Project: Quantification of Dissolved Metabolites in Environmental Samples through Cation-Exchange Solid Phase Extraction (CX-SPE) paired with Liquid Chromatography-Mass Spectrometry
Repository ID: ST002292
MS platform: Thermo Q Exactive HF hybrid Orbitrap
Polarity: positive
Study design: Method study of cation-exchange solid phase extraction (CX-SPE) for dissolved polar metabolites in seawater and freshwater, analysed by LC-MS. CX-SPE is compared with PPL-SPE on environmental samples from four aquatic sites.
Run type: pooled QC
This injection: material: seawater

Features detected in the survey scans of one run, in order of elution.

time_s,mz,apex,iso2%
210,151.075,4.3e4,-
210,289.249,2.7e4,-
210,273.254,2.7e4,-
210,208.170,2.3e4,-
210,286.202,2.2e4,-
210,185.129,1.9e4,-
211,458.111,5.3e4,-
211,467.147,3.3e4,-
211,616.265,2.4e4,-
211,410.374,1.9e4,-
211,140.127,1.9e4,-
212,255.112,4.6e4,-
212,258.157,2.6e4,-
212,393.291,2.2e4,-
212,308.197,2.2e4,-
212,88.022,2.1e4,-
212,171.055,2.1e4,-
212,366.211,2.1e4,-
212,212.165,1.7e4,-
213,180.160,3.4e4,-
213,161.096,2.0e4,-
213,108.056,2.0e4,-
213,398.126,1.8e4,-
214,126.078,2.7e4,-
214,105.034,1.8e4,-
215,118.069,2.0e4,-
215,131.118,2.0e4,-
216,126.086,2.3e4,-
216,167.118,2.0e4,-
217,385.198,1.8e4,-
217,218.212,1.7e4,-
217,82.053,1.6e4,-
218,170.101,8.0e4,-
218,163.076,2.9e4,-
218,445.667,2.4e4,-
218,216.096,2.2e4,-
218,493.327,2.1e4,-
218,121.076,1.8e4,-
218,259.149,1.8e4,-
219,452.322,2.6e4,-
219,536.166,2.5e4,-
219,210.059,2.5e4,-
219,217.108,2.0e4,-
219,156.991,1.9e4,-
219,392.192,1.6e4,-
220,503.125,5.6e4,-
220,154.086,2.6e4,-
220,512.504,2.6e4,-
220,246.134,2.3e4,-
220,225.123,2.0e4,-
221,168.066,2.2e4,-
221,229.199,2.2e4,-
222,479.119,2.3e4,-
222,67.030,2.1e4,-
222,261.160,2.0e4,-
223,97.085,2.2e4,-
223,382.223,2.0e4,-
223,103.095,1.8e4,-
223,288.144,1.8e4,-
224,105.045,1.1e5,-
224,294.952,3.3e4,-
224,220.134,2.4e4,-
224,281.150,2.3e4,-
224,152.071,2.2e4,-
224,410.184,2.0e4,-
224,318.301,2.0e4,-
224,301.203,2.0e4,-
224,227.184,1.8e4,-
224,258.169,1.8e4,-
224,370.187,1.6e4,-
225,173.100,3.3e4,-
225,474.145,2.8e4,-
225,113.060,2.4e4,-
225,416.374,2.1e4,-
225,550.710,2.0e4,-
225,344.229,1.7e4,-
225,176.002,8.9e4,-
225,172.091,8.3e4,-
225,154.080,6.8e4,-
225,391.190,2.9e4,-
225,117.066,1.9e4,-
225,163.050,1.7e4,-
225,329.171,1.7e4,-
225,314.180,1.5e4,-
226,126.055,2.4e4,-
226,226.108,2.4e4,-
226,94.053,1.8e4,-
226,147.092,1.7e4,-
227,273.976,2.8e4,-
227,107.071,1.9e4,-
229,244.119,1.8e4,-
229,179.064,1.5e4,-
230,297.192,1.8e4,-
232,294.033,3.4e4,-
232,101.080,1.7e4,-
233,80.949,4.6e4,-
233,136.076,2.3e4,-
233,115.095,2.2e4,-
233,273.254,1.7e4,-
234,86.097,2.5e4,-
234,73.085,2.4e4,-
234,141.102,2.1e4,-
234,82.066,2.0e4,-
234,108.056,1.9e4,-
234,126.970,1.6e4,-
235,103.055,1.0e5,-
235,91.055,9.9e4,-
235,132.102,8.0e4,-
235,474.158,6.7e4,-
235,93.070,3.5e4,-
235,144.081,3.1e4,-
235,97.065,2.5e4,-
235,106.066,2.3e4,-
235,127.050,1.8e4,-
235,289.176,1.7e4,-
235,392.192,1.6e4,-
235,423.157,1.6e4,-
236,230.248,9.7e4,-
236,315.301,4.1e4,-
236,411.261,2.9e4,-
236,102.055,2.5e4,-
236,256.264,2.1e4,-
236,225.123,2.0e4,-
236,183.113,2.0e4,-
236,244.154,2.0e4,-
237,98.061,8.2e4,-
237,244.264,2.6e4,-
237,134.097,2.4e4,-
237,84.045,2.3e4,-
237,137.082,2.1e4,-
238,184.170,2.7e4,-
238,227.184,2.0e4,-
238,137.046,1.9e4,-
238,234.186,1.9e4,-
238,111.081,1.8e4,-
239,443.032,2.8e4,-
239,158.097,2.0e4,-
239,390.239,1.9e4,-
239,99.068,1.9e4,-
239,61.062,1.9e4,-
240,128.071,3.4e4,-
240,505.121,2.9e4,-
240,198.113,2.4e4,-
240,281.150,2.1e4,-
240,286.202,1.9e4,-
240,319.055,1.8e4,-
240,410.374,1.8e4,-
240,131.118,1.7e4,-
240,258.170,2.9e4,-
240,216.096,2.2e4,-
240,167.118,2.1e4,-
240,273.254,2.1e4,-
240,385.197,2.1e4,-
240,364.212,1.9e4,-
240,158.165,1.8e4,-
241,158.081,2.1e4,-
241,156.139,1.7e4,-
242,251.055,2.9e4,-
242,406.057,1.6e4,-
242,202.108,1.5e4,-
244,227.274,2.1e4,-
244,416.374,2.1e4,-
244,240.233,1.7e4,-
245,506.206,2.7e4,-
245,540.536,2.3e4,-
245,318.301,2.2e4,-
245,209.129,1.7e4,-
246,680.481,2.7e4,-
246,117.066,2.0e4,-
246,225.123,1.9e4,-
246,306.170,1.8e4,-
247,172.097,2.1e4,-
247,179.064,2.0e4,-
248,151.033,2.5e4,-
248,313.144,2.5e4,-
248,474.145,2.4e4,-
248,198.149,2.0e4,-
248,105.034,1.8e4,-
248,328.202,1.8e4,-
249,164.107,2.1e4,-
249,141.984,2.0e4,-
249,148.112,1.8e4,-
250,252.049,2.9e4,-
250,118.069,2.4e4,-
250,218.211,2.3e4,-
250,657.256,2.3e4,-
250,194.997,2.1e4,-
250,137.046,2.1e4,-
250,388.255,1.9e4,-
251,678.997,2.6e4,-
251,96.058,2.4e4,-
251,109.102,2.3e4,-
251,277.155,2.0e4,-
251,301.203,2.0e4,-
251,124.112,1.8e4,-
252,261.160,2.0e4,-
253,138.066,1.2e5,-
253,167.093,1.2e5,-
253,108.056,1.1e5,-
253,177.114,1.1e5,-
253,143.082,9.1e4,-
253,156.077,9.0e4,-
253,142.098,8.3e4,-
253,134.072,8.2e4,-
253,117.066,7.8e4,-
253,207.124,7.0e4,-
253,232.119,7.0e4,-
253,131.082,6.9e4,-
253,153.077,6.6e4,-
253,189.114,6.6e4,-
253,114.067,6.0e4,-
253,180.113,5.4e4,-
253,100.088,4.8e4,-
253,141.066,4.6e4,-
253,216.124,4.6e4,-
253,121.076,4.5e4,-
253,245.114,4.4e4,-
253,191.129,4.1e4,-
253,137.071,4.0e4,-
253,112.095,4.0e4,-
253,169.097,3.6e4,-
253,141.102,3.6e4,-
253,153.102,3.5e4,-
253,155.082,3.4e4,-
253,244.119,3.1e4,-
253,111.075,3.1e4,-
253,67.030,2.1e4,-
253,82.066,1.9e4,-
253,176.119,1.9e4,-
254,199.049,2.2e4,-
254,461.274,2.2e4,-
254,237.123,2.1e4,-
255,208.170,2.3e4,-
255,308.197,2.1e4,-
255,252.940,2.0e4,-
256,310.046,1.0e5,-
256,157.170,5.2e4,-
256,371.230,2.6e4,-
256,229.199,2.5e4,-
256,184.181,2.1e4,-
256,132.056,1.9e4,-
256,163.123,1.9e4,-
256,420.121,8.1e4,-
256,474.269,4.9e4,-
256,286.202,2.2e4,-
256,251.055,2.2e4,-
256,288.145,2.1e4,-
256,616.265,1.9e4,-
257,313.997,3.2e4,-
257,126.078,2.8e4,-
257,158.165,2.6e4,-
257,240.143,2.3e4,-
257,344.229,2.2e4,-
257,150.092,2.2e4,-
257,244.264,2.2e4,-
257,449.265,2.1e4,-
257,211.108,1.8e4,-
258,79.042,3.5e4,-
258,146.081,2.6e4,-
258,392.192,2.1e4,-
258,247.166,2.0e4,-
258,484.059,1.9e4,-
258,161.096,1.8e4,-
258,371.328,1.6e4,-
259,550.710,2.6e4,-
259,94.053,1.8e4,-
259,109.102,1.7e4,-
260,282.030,5.2e4,-
260,403.235,3.0e4,-
260,226.108,2.4e4,-
260,115.095,1.9e4,-
260,317.171,1.9e4,-
260,212.165,1.5e4,-
261,292.036,8.8e4,-
261,355.103,3.5e4,-
261,439.211,2.3e4,-
261,153.066,2.2e4,-
261,97.992,2.0e4,-
262,289.249,2.6e4,-
262,107.071,2.3e4,-
262,89.080,2.1e4,-
262,393.291,2.1e4,-
262,234.186,1.9e4,-
262,255.207,1.8e4,-
263,156.139,2.7e4,-
263,182.118,2.6e4,-
263,152.071,2.0e4,-
263,244.154,2.0e4,-
263,185.129,1.8e4,-
263,140.127,1.7e4,-
264,163.050,3.2e4,-
264,67.030,2.1e4,-
265,533.443,2.9e4,-
265,258.157,2.8e4,-
265,281.150,2.3e4,-
265,357.968,2.3e4,-
265,240.233,2.0e4,-
265,153.077,2.0e4,-
265,329.171,1.7e4,-
265,370.234,1.7e4,-
265,251.223,1.4e4,-
266,227.117,3.3e4,-
266,212.902,3.2e4,-
266,246.134,2.1e4,-
266,154.087,2.0e4,-
266,164.119,1.7e4,-
267,179.118,2.5e4,-
267,540.536,2.4e4,-
267,121.076,1.8e4,-
268,180.109,1.8e4,-
268,148.112,1.6e4,-
269,467.148,3.5e4,-
269,452.322,2.4e4,-
269,123.081,2.2e4,-
269,663.454,2.1e4,-
269,184.170,1.9e4,-
269,397.398,1.8e4,-
270,105.045,1.2e5,-
270,112.095,2.5e4,-
270,226.211,1.7e4,-
271,126.078,3.1e4,-
271,550.710,3.0e4,-
271,337.185,2.5e4,-
271,78.956,2.4e4,-
271,216.096,2.2e4,-
271,273.254,2.0e4,-
271,392.192,1.6e4,-
272,405.200,5.5e4,-
272,131.163,4.5e4,-
272,358.163,3.2e4,-
272,382.201,3.1e4,-
272,141.114,3.1e4,-
272,134.072,2.6e4,-
272,82.053,2.5e4,-
272,151.033,2.3e4,-
272,410.184,2.3e4,-
272,145.097,2.1e4,-
272,179.064,2.0e4,-
272,155.082,2.0e4,-
272,227.184,1.8e4,-
272,131.118,1.8e4,-
272,329.171,1.8e4,-
272,294.134,2.5e4,-
272,115.095,2.1e4,-
272,244.264,2.0e4,-
272,131.082,1.9e4,-
272,308.197,1.8e4,-
272,358.202,1.8e4,-
272,363.192,1.5e4,-
272,167.082,1.5e4,-
273,107.071,2.3e4,-
273,120.056,2.0e4,-
274,314.180,1.8e4,-
274,211.108,1.8e4,-
276,103.087,1.1e5,-
276,126.086,2.5e4,-
276,91.051,2.3e4,-
276,73.085,2.2e4,-
276,217.108,1.9e4,-
276,536.166,1.9e4,-
276,493.328,1.9e4,-
276,188.129,1.9e4,-
277,137.071,2.4e4,-
277,150.092,2.2e4,-
277,165.139,1.8e4,-
277,105.034,1.8e4,-
277,124.112,1.6e4,-
277,135.067,1.6e4,-
277,233.151,1.5e4,-
278,114.067,1.7e4,-
278,163.087,1.5e4,-
278,318.301,1.5e4,-
279,167.045,2.8e4,-
279,244.118,1.7e4,-
280,198.113,2.1e4,-
280,209.129,1.8e4,-
280,297.192,1.7e4,-
280,82.049,1.6e4,-
281,75.094,2.1e4,-
281,199.049,2.0e4,-
281,202.108,1.8e4,-
282,134.118,1.7e4,-
283,61.062,1.7e4,-
283,406.057,1.7e4,-
284,117.066,5.5e4,-
284,366.211,2.9e4,-
284,198.149,2.1e4,-
284,138.055,2.1e4,-
284,388.211,1.6e4,-
285,112.062,6.2e4,-
285,120.102,3.8e4,-
285,150.113,2.4e4,-
285,137.046,2.4e4,-
285,86.097,2.2e4,-
285,184.181,2.1e4,-
285,392.192,2.0e4,-
285,484.058,1.8e4,-
286,98.061,2.4e4,-
286,281.150,2.3e4,-
286,242.285,1.7e4,-
